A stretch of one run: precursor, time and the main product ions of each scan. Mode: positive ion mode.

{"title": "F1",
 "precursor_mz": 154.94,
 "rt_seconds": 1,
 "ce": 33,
 "mzs": [81.07, 92.95, 94.94, 108.96, 109.96, 112.94, 122.04, 123.00, 126.06, 127.09, 135.92, 136.82, 138.03, 155.01],
 "intensities": [2, 2, 3, 12, 11, 2, 3, 7, 2, 5, 62, 100, 7, 5]}

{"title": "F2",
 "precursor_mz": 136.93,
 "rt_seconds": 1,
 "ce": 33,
 "mzs": [118.75, 136.88],
 "intensities": [100, 2]}

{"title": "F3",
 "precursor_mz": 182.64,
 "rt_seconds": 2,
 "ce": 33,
 "mzs": [105.04, 123.08, 132.98, 133.93, 134.99, 136.04, 136.95, 139.11, 146.99, 150.01, 151.12, 154.09, 155.13, 161.88, 162.93, 163.90, 164.92, 165.93],
 "intensities": [8, 3, 5, 51, 100, 26, 7, 2, 3, 3, 3, 2, 6, 2, 3, 54, 33, 5]}

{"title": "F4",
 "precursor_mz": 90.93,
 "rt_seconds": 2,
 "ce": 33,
 "mzs": [61.90, 72.83, 90.93],
 "intensities": [3, 10, 100]}

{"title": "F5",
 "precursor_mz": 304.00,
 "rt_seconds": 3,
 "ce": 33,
 "mzs": [199.09, 286.77],
 "intensities": [17, 100]}

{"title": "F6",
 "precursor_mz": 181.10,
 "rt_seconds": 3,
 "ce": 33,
 "mzs": [132.31, 133.04, 134.06, 135.08, 161.00, 162.10, 163.04, 164.03],
 "intensities": [6, 62, 100, 25, 2, 7, 25, 4]}

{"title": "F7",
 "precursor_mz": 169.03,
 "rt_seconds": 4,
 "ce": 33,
 "mzs": [84.98, 108.98, 121.93, 123.03, 139.94, 141.02, 149.96, 151.11, 152.05],
 "intensities": [2, 2, 6, 7, 8, 100, 22, 50, 17]}

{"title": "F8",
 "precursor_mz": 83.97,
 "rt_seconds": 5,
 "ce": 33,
 "mzs": [83.87],
 "intensities": [100]}

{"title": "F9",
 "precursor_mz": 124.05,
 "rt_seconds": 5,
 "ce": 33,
 "mzs": [67.87, 94.99, 105.91, 106.99, 123.99],
 "intensities": [8, 2, 4, 100, 58]}

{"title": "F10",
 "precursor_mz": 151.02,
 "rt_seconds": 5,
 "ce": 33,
 "mzs": [88.99, 105.04, 106.86, 109.01, 121.89, 123.02, 123.99, 131.20, 131.90, 132.94, 134.03, 149.34, 151.01],
 "intensities": [4, 3, 5, 4, 11, 100, 14, 6, 45, 47, 3, 3, 25]}

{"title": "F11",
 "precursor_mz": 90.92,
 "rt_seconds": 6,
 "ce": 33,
 "mzs": [61.87, 71.91, 72.90, 90.99],
 "intensities": [4, 2, 12, 100]}

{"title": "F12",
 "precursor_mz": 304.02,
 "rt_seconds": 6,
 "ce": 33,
 "mzs": [110.97, 199.16, 286.22, 286.87],
 "intensities": [3, 21, 20, 100]}

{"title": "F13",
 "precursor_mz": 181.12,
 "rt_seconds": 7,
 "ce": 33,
 "mzs": [132.35, 133.03, 133.96, 135.08, 136.01, 148.92, 161.14, 162.14, 163.09, 164.02],
 "intensities": [7, 63, 100, 30, 2, 2, 3, 7, 29, 4]}

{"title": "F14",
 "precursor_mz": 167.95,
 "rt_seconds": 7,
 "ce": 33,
 "mzs": [83.97, 84.96, 121.00, 122.03, 123.07, 130.92, 131.79, 134.78, 139.03, 140.01, 149.01, 149.92, 151.11, 167.86],
 "intensities": [6, 4, 29, 15, 8, 3, 3, 10, 13, 19, 42, 100, 47, 5]}

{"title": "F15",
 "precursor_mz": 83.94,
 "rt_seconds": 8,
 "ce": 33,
 "mzs": [83.06, 83.89],
 "intensities": [4, 100]}

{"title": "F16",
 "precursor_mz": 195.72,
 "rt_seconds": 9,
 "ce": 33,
 "mzs": [88.97, 132.95, 134.03, 135.10, 136.04, 137.99, 139.01, 148.95, 150.02, 150.98, 151.90, 162.98, 164.01, 167.06, 168.05, 176.99, 177.91, 179.03],
 "intensities": [6, 6, 7, 8, 4, 4, 3, 5, 6, 7, 2, 100, 51, 11, 3, 37, 50, 23]}

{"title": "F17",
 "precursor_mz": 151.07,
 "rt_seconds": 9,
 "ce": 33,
 "mzs": [88.90, 104.97, 107.01, 108.99, 121.89, 122.96, 123.93, 131.15, 131.83, 132.90, 133.98, 149.28, 151.02],
 "intensities": [3, 3, 8, 5, 13, 100, 15, 5, 51, 40, 4, 3, 27]}

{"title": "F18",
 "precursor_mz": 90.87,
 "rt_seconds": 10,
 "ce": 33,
 "mzs": [63.01, 71.93, 73.02, 74.04, 90.91],
 "intensities": [1, 1, 10, 1, 100]}

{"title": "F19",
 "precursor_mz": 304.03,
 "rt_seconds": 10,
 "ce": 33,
 "mzs": [111.01, 199.12, 285.30, 285.94, 286.91],
 "intensities": [2, 18, 3, 3, 100]}

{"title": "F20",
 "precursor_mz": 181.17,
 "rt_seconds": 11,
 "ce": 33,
 "mzs": [132.24, 133.10, 134.07, 135.04, 136.05, 148.91, 160.93, 162.01, 163.00, 164.06],
 "intensities": [5, 60, 100, 32, 3, 3, 3, 7, 25, 4]}

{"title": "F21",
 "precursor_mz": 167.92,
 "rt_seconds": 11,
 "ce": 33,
 "mzs": [84.03, 85.06, 120.24, 120.96, 122.08, 123.09, 125.00, 130.96, 131.82, 134.77, 135.98, 139.00, 139.94, 148.99, 149.87, 151.03, 167.88],
 "intensities": [6, 4, 2, 33, 12, 6, 3, 3, 3, 11, 3, 8, 17, 36, 100, 45, 4]}

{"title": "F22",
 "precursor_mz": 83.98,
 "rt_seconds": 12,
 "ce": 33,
 "mzs": [83.05, 83.90],
 "intensities": [4, 100]}

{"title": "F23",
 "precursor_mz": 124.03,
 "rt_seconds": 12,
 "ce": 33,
 "mzs": [67.89, 94.93, 106.02, 106.88, 123.96],
 "intensities": [8, 3, 4, 100, 49]}

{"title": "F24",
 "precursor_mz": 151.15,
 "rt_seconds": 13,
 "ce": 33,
 "mzs": [88.94, 104.08, 105.11, 107.00, 109.03, 121.98, 122.99, 124.02, 130.93, 131.87, 132.92, 133.88, 151.06],
 "intensities": [3, 2, 3, 6, 4, 13, 100, 19, 5, 46, 42, 4, 35]}

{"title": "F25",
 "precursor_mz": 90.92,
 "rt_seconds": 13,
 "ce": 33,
 "mzs": [72.82, 90.95],
 "intensities": [11, 100]}

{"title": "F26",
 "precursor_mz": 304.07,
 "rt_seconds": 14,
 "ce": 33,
 "mzs": [199.09, 285.22, 286.42, 287.10],
 "intensities": [21, 3, 28, 100]}

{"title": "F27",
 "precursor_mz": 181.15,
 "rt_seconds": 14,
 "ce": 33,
 "mzs": [132.02, 133.01, 133.99, 134.98, 135.95, 161.99, 163.05, 164.12],
 "intensities": [4, 61, 100, 31, 3, 7, 28, 5]}

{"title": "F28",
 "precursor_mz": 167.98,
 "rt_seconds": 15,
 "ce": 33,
 "mzs": [83.95, 84.91, 106.95, 108.89, 121.01, 121.95, 122.93, 123.99, 124.97, 135.07, 136.05, 139.00, 140.06, 148.38, 149.18, 149.97, 151.04, 168.08],
 "intensities": [4, 4, 3, 3, 35, 17, 6, 3, 3, 7, 3, 11, 20, 6, 43, 100, 52, 4]}

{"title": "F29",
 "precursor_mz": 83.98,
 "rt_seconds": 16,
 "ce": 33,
 "mzs": [82.99, 83.86],
 "intensities": [4, 100]}

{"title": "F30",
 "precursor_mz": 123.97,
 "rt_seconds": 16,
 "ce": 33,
 "mzs": [56.89, 67.78, 78.89, 94.93, 105.90, 106.84, 124.03],
 "intensities": [2, 9, 3, 4, 5, 100, 61]}

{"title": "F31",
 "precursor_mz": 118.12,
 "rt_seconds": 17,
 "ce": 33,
 "mzs": [71.80, 73.90, 74.83, 84.90, 88.97, 89.97, 90.87, 98.94, 99.97, 100.85, 117.98],
 "intensities": [4, 1, 2, 2, 1, 1, 1, 2, 5, 3, 100]}

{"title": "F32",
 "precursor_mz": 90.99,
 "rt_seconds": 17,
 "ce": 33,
 "mzs": [60.05, 61.92, 62.89, 72.88, 73.95, 90.80],
 "intensities": [1, 3, 1, 9, 4, 100]}

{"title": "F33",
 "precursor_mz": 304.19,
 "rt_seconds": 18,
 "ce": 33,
 "mzs": [198.99, 285.89, 286.92],
 "intensities": [16, 11, 100]}

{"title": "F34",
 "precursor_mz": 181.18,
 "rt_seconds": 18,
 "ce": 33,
 "mzs": [132.08, 133.06, 134.08, 135.03, 136.05, 148.87, 162.04, 162.96, 164.01],
 "intensities": [3, 57, 100, 32, 3, 3, 7, 27, 5]}

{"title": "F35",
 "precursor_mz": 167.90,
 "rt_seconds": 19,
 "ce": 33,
 "mzs": [83.86, 84.94, 120.94, 122.03, 123.03, 123.93, 125.06, 129.83, 131.10, 132.05, 134.99, 136.08, 138.99, 140.07, 148.84, 149.82, 150.99, 168.04],
 "intensities": [8, 3, 36, 16, 9, 3, 2, 2, 3, 4, 8, 3, 16, 19, 45, 100, 53, 4]}

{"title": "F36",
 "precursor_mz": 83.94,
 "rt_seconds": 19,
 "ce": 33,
 "mzs": [64.92, 83.84],
 "intensities": [1, 100]}

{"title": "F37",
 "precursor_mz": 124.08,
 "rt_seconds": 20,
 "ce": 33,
 "mzs": [56.83, 67.93, 78.93, 94.81, 105.90, 106.94, 124.01],
 "intensities": [2, 9, 2, 3, 5, 100, 62]}

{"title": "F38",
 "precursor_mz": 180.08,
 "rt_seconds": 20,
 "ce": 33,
 "mzs": [123.07, 132.02, 132.91, 133.94, 135.07, 135.91, 146.88, 150.99, 152.05, 160.98, 161.97, 163.04, 180.02],
 "intensities": [5, 9, 85, 100, 26, 2, 7, 9, 4, 17, 22, 99, 4]}

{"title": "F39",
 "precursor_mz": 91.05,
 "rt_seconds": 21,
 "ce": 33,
 "mzs": [72.99, 73.97, 90.83],
 "intensities": [11, 5, 100]}

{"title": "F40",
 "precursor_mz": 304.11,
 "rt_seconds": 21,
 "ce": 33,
 "mzs": [199.15, 285.48, 286.29, 286.91],
 "intensities": [19, 3, 13, 100]}

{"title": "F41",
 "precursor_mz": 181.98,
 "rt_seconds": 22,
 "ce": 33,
 "mzs": [133.06, 134.01, 135.08, 136.09, 161.96, 163.18, 163.97, 165.09],
 "intensities": [47, 100, 38, 5, 4, 8, 22, 3]}

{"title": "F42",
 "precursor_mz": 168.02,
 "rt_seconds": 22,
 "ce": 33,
 "mzs": [84.02, 84.96, 120.99, 122.01, 123.04, 125.08, 131.91, 134.89, 138.90, 140.01, 149.02, 149.99, 151.12, 167.89],
 "intensities": [4, 3, 19, 12, 4, 2, 3, 5, 9, 17, 31, 100, 47, 3]}

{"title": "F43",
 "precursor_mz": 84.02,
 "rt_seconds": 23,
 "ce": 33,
 "mzs": [73.95, 83.85],
 "intensities": [1, 100]}

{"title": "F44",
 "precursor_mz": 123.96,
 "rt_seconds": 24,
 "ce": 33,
 "mzs": [56.94, 67.93, 78.78, 94.89, 106.22, 107.00, 123.91],
 "intensities": [2, 9, 2, 3, 6, 100, 56]}

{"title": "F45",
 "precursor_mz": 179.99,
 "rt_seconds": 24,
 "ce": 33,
 "mzs": [123.06, 132.04, 133.03, 134.00, 135.08, 136.25, 146.71, 147.90, 149.47, 151.02, 151.93, 160.88, 161.91, 163.10, 179.98],
 "intensities": [5, 13, 71, 62, 14, 2, 8, 3, 2, 6, 4, 18, 23, 100, 4]}

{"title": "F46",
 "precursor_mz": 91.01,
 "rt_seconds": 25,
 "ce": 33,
 "mzs": [62.00, 72.86, 73.96, 90.85],
 "intensities": [3, 10, 2, 100]}

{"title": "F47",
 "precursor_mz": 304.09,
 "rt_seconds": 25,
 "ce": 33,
 "mzs": [199.03, 285.39, 286.84],
 "intensities": [19, 2, 100]}

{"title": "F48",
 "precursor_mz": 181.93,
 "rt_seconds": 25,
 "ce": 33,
 "mzs": [132.92, 133.93, 135.01, 135.91, 160.98, 161.98, 163.17, 163.97, 164.99],
 "intensities": [52, 100, 39, 5, 2, 3, 8, 25, 3]}

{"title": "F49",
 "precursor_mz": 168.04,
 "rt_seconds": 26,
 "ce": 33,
 "mzs": [83.77, 84.98, 109.04, 120.94, 122.04, 123.03, 132.04, 134.98, 136.01, 138.92, 140.08, 149.13, 149.85, 151.09, 167.95],
 "intensities": [6, 3, 2, 24, 16, 5, 3, 4, 2, 10, 21, 34, 100, 53, 3]}

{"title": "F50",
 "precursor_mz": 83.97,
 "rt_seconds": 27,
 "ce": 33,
 "mzs": [82.87, 83.80],
 "intensities": [3, 100]}

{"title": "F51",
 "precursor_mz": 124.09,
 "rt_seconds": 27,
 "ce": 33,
 "mzs": [67.76, 94.80, 105.84, 106.81, 123.99],
 "intensities": [8, 3, 5, 100, 59]}

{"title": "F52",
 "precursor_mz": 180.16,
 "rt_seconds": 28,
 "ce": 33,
 "mzs": [123.06, 131.88, 132.97, 133.96, 134.92, 146.96, 150.95, 152.05, 161.01, 162.08, 162.99, 180.11],
 "intensities": [3, 7, 67, 100, 21, 3, 5, 2, 11, 24, 73, 2]}

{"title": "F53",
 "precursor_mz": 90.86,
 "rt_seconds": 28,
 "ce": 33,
 "mzs": [73.00, 90.91],
 "intensities": [9, 100]}

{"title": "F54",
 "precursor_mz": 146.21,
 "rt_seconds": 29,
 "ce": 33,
 "mzs": [57.91, 71.88, 74.86, 111.97, 129.00, 146.15],
 "intensities": [3, 47, 25, 14, 100, 5]}

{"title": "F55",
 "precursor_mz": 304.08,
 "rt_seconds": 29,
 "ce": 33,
 "mzs": [110.87, 199.10, 286.11, 286.85],
 "intensities": [2, 20, 12, 100]}

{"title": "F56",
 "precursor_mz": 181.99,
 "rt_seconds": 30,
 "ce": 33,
 "mzs": [133.01, 133.97, 134.95, 136.04, 161.94, 162.97, 163.88, 165.03],
 "intensities": [49, 100, 40, 4, 3, 6, 26, 3]}

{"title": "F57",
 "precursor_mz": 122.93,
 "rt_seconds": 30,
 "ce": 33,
 "mzs": [104.87, 122.96],
 "intensities": [100, 28]}

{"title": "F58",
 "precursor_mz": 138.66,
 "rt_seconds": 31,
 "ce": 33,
 "mzs": [68.86, 83.04, 92.75, 93.88, 94.96, 96.97, 101.03, 110.01, 110.94, 120.01, 120.85, 121.91, 126.82, 129.52, 130.72, 139.02],
 "intensities": [8, 6, 36, 6, 5, 5, 4, 9, 11, 48, 100, 3, 2, 18, 2, 63]}

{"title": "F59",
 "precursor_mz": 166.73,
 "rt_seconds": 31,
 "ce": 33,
 "mzs": [121.05, 134.79, 138.99, 148.84, 152.87, 166.67],
 "intensities": [6, 21, 3, 100, 3, 6]}

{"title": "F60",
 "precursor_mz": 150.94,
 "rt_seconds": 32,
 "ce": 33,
 "mzs": [122.97, 131.94, 132.79, 150.74],
 "intensities": [3, 3, 100, 9]}

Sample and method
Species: Nicotiana tabacum
Strain: White Burley
Method: LC-MS positive ion mode, Thermo LTQ
Material: leaf
Title: M-CMV infected Nicotiana tabacum
